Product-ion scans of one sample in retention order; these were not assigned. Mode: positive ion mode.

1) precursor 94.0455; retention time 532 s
Tall, > 50 %:
71.030
Short, ≤ 10 %:
53.039 / 81.037

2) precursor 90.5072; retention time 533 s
Tall, > 50 %:
72.081
Short, ≤ 10 %:
70.066

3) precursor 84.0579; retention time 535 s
Tall, > 50 %:
84.056
Medium, 10–50 %:
56.050 / 57.053
Short, ≤ 10 %:
57.070 / 76.053

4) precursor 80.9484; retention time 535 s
Tall, > 50 %:
54.035
Medium, 10–50 %:
80.949
Short, ≤ 10 %:
79.055

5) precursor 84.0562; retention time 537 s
Tall, > 50 %:
84.056
Medium, 10–50 %:
56.050 / 57.054
Short, ≤ 10 %:
67.055

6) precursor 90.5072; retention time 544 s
Tall, > 50 %:
72.081
Short, ≤ 10 %:
70.066

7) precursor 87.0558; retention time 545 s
Tall, > 50 %:
70.066
Medium, 10–50 %:
59.061 / 87.056

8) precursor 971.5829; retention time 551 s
Tall, > 50 %:
938.587 / 971.584
Medium, 10–50 %:
203.143 / 219.174 / 301.176 / 369.203 / 459.234 / 677.383 / 694.367 / 733.428 / 734.429 / 897.508
Short, ≤ 10 %:
413.231 / 427.248 / 443.241 / 703.418 / 766.426 / 923.569

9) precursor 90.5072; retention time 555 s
Tall, > 50 %:
72.081
Short, ≤ 10 %:
86.952

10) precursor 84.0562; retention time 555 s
Tall, > 50 %:
56.050 / 57.054 / 84.056
Medium, 10–50 %:
57.048

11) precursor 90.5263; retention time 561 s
Tall, > 50 %:
72.081
Short, ≤ 10 %:
58.030 / 70.066

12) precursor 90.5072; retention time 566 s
Tall, > 50 %:
72.081
Medium, 10–50 %:
72.045

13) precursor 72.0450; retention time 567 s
Tall, > 50 %:
55.055
Medium, 10–50 %:
57.058 / 72.045
Short, ≤ 10 %:
53.039 / 55.019 / 56.050

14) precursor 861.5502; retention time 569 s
Tall, > 50 %:
107.049 / 163.112
Medium, 10–50 %:
83.050 / 147.080 / 149.060 / 219.174 / 415.174 / 471.236 / 527.300
Short, ≤ 10 %:
159.080 / 205.122 / 563.228 / 581.236 / 619.288 / 675.351 / 731.412 / 861.549

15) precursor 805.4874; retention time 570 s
Tall, > 50 %:
107.049 / 163.112
Medium, 10–50 %:
83.050 / 147.080 / 149.060 / 415.174 / 471.237 / 527.300
Short, ≤ 10 %:
159.081 / 219.174 / 563.228 / 619.288

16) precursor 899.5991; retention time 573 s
Tall, > 50 %:
219.174
Medium, 10–50 %:
203.143 / 899.601

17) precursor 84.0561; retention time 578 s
Tall, > 50 %:
56.050 / 57.054 / 84.056

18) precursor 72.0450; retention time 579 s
Tall, > 50 %:
55.055 / 72.045
Medium, 10–50 %:
57.058
Short, ≤ 10 %:
53.039 / 54.035 / 55.019 / 56.050

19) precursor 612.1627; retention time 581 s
Tall, > 50 %:
91.058 / 225.042 / 299.061 / 355.069
Medium, 10–50 %:
73.047 / 114.073 / 223.063 / 227.022 / 266.998 / 268.978 / 281.050 / 283.030 / 285.009 / 297.082
Short, ≤ 10 %:
371.100 / 373.079

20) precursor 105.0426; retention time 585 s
Tall, > 50 %:
64.019 / 105.045
Medium, 10–50 %:
55.019
Short, ≤ 10 %:
65.882

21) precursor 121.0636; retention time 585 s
Tall, > 50 %:
81.045
Medium, 10–50 %:
121.063
Short, ≤ 10 %:
80.050 / 93.045 / 94.065 / 106.040

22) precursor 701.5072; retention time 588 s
Tall, > 50 %:
701.506
Medium, 10–50 %:
375.189 / 459.318
Short, ≤ 10 %:
60.045 / 70.930 / 70.934 / 126.068 / 206.117 / 258.109 / 302.172 / 319.127 / 329.184 / 347.193 / 376.172 / 431.252 / 460.305 / 477.258 / 589.382

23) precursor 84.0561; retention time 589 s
Tall, > 50 %:
56.050 / 57.054 / 84.056

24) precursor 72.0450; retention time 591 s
Tall, > 50 %:
55.055
Medium, 10–50 %:
57.058 / 72.045
Short, ≤ 10 %:
53.039 / 55.019 / 56.050 / 70.066

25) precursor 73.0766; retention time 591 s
Tall, > 50 %:
56.050 / 73.077
Short, ≤ 10 %:
56.058

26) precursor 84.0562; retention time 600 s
Tall, > 50 %:
57.054 / 84.056
Medium, 10–50 %:
56.050

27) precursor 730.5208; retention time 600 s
Tall, > 50 %:
730.521
Medium, 10–50 %:
193.085 / 221.080 / 239.091 / 257.101 / 506.271 / 618.393
Short, ≤ 10 %:
107.050 / 107.086 / 165.091 / 175.074 / 183.978 / 195.101 / 369.225 / 432.196 / 488.259 / 550.341

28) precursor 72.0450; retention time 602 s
Tall, > 50 %:
55.055
Medium, 10–50 %:
55.019 / 57.058 / 72.045
Short, ≤ 10 %:
56.050

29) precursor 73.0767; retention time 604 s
Tall, > 50 %:
56.050 / 73.077

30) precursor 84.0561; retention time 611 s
Tall, > 50 %:
56.050 / 57.054 / 84.056
Short, ≤ 10 %:
67.055

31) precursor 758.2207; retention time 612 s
Tall, > 50 %:
91.058 / 299.061
Medium, 10–50 %:
73.047 / 114.073 / 149.045 / 167.055 / 225.043 / 239.094 / 266.999 / 281.050 / 283.030 / 344.975 / 355.068 / 359.027 / 415.036 / 429.088 / 503.109
Short, ≤ 10 %:
221.084

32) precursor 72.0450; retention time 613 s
Tall, > 50 %:
55.055
Medium, 10–50 %:
55.019 / 57.058 / 72.045
Short, ≤ 10 %:
53.039 / 56.050 / 70.066

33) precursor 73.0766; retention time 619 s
Tall, > 50 %:
56.050 / 73.077

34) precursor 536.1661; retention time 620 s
Tall, > 50 %:
299.061
Medium, 10–50 %:
73.047 / 91.058 / 114.073 / 149.045 / 167.055 / 225.042 / 266.998 / 281.051 / 283.029 / 344.975 / 415.035
Short, ≤ 10 %:
190.071 / 239.095 / 359.027 / 503.104

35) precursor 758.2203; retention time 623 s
Tall, > 50 %:
91.058 / 299.061
Medium, 10–50 %:
73.047 / 114.073 / 149.045 / 167.055 / 225.042 / 239.095 / 266.998 / 281.050 / 283.030 / 344.976 / 355.069 / 359.028 / 415.036 / 429.088 / 503.107
Short, ≤ 10 %:
285.009

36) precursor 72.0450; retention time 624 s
Tall, > 50 %:
55.055
Medium, 10–50 %:
55.019 / 57.058 / 72.045
Short, ≤ 10 %:
53.039 / 56.050 / 70.066

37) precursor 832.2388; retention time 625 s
Tall, > 50 %:
91.058 / 299.061 / 355.069
Medium, 10–50 %:
73.047 / 114.073 / 149.045 / 167.055 / 221.084 / 225.042 / 239.094 / 266.999 / 268.979 / 281.050 / 283.029 / 285.010 / 344.976 / 359.028
Short, ≤ 10 %:
429.089

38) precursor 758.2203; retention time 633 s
Tall, > 50 %:
91.058 / 299.061
Medium, 10–50 %:
73.047 / 114.073 / 149.045 / 167.055 / 225.042 / 239.094 / 266.998 / 281.050 / 283.030 / 285.009 / 344.975 / 355.069 / 359.028 / 415.036 / 429.088 / 503.107

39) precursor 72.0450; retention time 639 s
Tall, > 50 %:
55.055
Medium, 10–50 %:
55.019 / 57.058 / 72.045
Short, ≤ 10 %:
56.050 / 70.066

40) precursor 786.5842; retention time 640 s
Tall, > 50 %:
786.582
Medium, 10–50 %:
450.208 / 562.335 / 674.460
Short, ≤ 10 %:
80.923 / 107.049 / 217.086 / 281.103 / 369.225 / 376.136 / 432.197 / 488.261 / 544.324

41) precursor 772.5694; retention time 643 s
Tall, > 50 %:
335.220 / 772.567
Medium, 10–50 %:
391.280 / 519.364
Short, ≤ 10 %:
107.931 / 222.943 / 450.701 / 468.997 / 575.423

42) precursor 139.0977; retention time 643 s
Tall, > 50 %:
122.071 / 139.098
Medium, 10–50 %:
56.050 / 57.045 / 70.066 / 71.061 / 72.081 / 80.050 / 95.061 / 96.081 / 97.076 / 98.048 / 98.072 / 112.087 / 121.076
Short, ≤ 10 %:
81.045 / 82.065 / 111.092

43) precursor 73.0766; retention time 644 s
Tall, > 50 %:
56.050 / 73.077

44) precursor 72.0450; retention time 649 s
Tall, > 50 %:
55.055
Medium, 10–50 %:
55.019 / 57.058 / 72.045
Short, ≤ 10 %:
53.039 / 56.050

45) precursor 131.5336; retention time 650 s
Tall, > 50 %:
86.097
Short, ≤ 10 %:
72.081

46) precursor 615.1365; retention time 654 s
Tall, > 50 %:
615.137
Medium, 10–50 %:
73.047 / 91.058 / 93.054 / 114.074 / 357.067 / 358.068 / 359.068 / 360.066
Short, ≤ 10 %:
167.055 / 239.093 / 240.095 / 243.089 / 287.008 / 288.007 / 300.058 / 301.059 / 302.058

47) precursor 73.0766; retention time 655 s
Tall, > 50 %:
56.050 / 73.077

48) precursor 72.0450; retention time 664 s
Tall, > 50 %:
55.055
Medium, 10–50 %:
55.019 / 57.058 / 72.045
Short, ≤ 10 %:
53.039 / 56.050 / 70.066

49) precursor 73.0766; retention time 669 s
Tall, > 50 %:
56.050 / 73.077
Short, ≤ 10 %:
70.929

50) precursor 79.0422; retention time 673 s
Tall, > 50 %:
52.019
Medium, 10–50 %:
79.042

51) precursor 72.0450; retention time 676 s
Tall, > 50 %:
55.055
Medium, 10–50 %:
55.019 / 57.058 / 72.045
Short, ≤ 10 %:
53.039 / 56.050 / 70.066

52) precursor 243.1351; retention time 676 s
Tall, > 50 %:
161.082 / 202.109 / 243.138
Medium, 10–50 %:
70.930 / 179.093 / 220.118
Short, ≤ 10 %:
64.040 / 70.926 / 93.045 / 101.071 / 120.056 / 134.071 / 136.087 / 163.098 / 175.098 / 185.083 / 201.112 / 226.108

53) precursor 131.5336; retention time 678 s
Tall, > 50 %:
86.097
Short, ≤ 10 %:
69.070 / 105.045

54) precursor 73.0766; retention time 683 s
Tall, > 50 %:
56.050 / 73.077

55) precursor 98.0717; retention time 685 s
Tall, > 50 %:
98.072
Medium, 10–50 %:
57.045 / 81.045
Short, ≤ 10 %:
54.035 / 55.055 / 56.050 / 57.053 / 70.066 / 71.061 / 71.069 / 81.053 / 81.070 / 83.056

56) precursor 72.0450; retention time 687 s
Tall, > 50 %:
55.055
Medium, 10–50 %:
55.019 / 57.058 / 72.045
Short, ≤ 10 %:
53.039 / 56.050 / 70.066

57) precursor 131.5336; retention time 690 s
Tall, > 50 %:
86.097

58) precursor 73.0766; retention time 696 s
Tall, > 50 %:
56.050 / 73.077

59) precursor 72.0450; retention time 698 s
Tall, > 50 %:
55.055
Medium, 10–50 %:
55.019 / 57.058 / 72.045
Short, ≤ 10 %:
56.050

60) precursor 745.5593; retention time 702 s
Tall, > 50 %:
745.557
Medium, 10–50 %:
409.181 / 521.310
Short, ≤ 10 %:
200.945 / 225.961 / 471.224 / 564.212 / 633.432

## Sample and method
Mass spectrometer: Q Exactive Plus
This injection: extract: methanol/dichloromethane/ethyl acetate/acetonitrile 1:1:1:1; state: TN; material: backyard soil; setting: city: Oak Ridge; method: C18 reverse phase, positive mode, Q Exactive Plus
Data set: Universtiy of Oklahoma USA soils 2019
Accession: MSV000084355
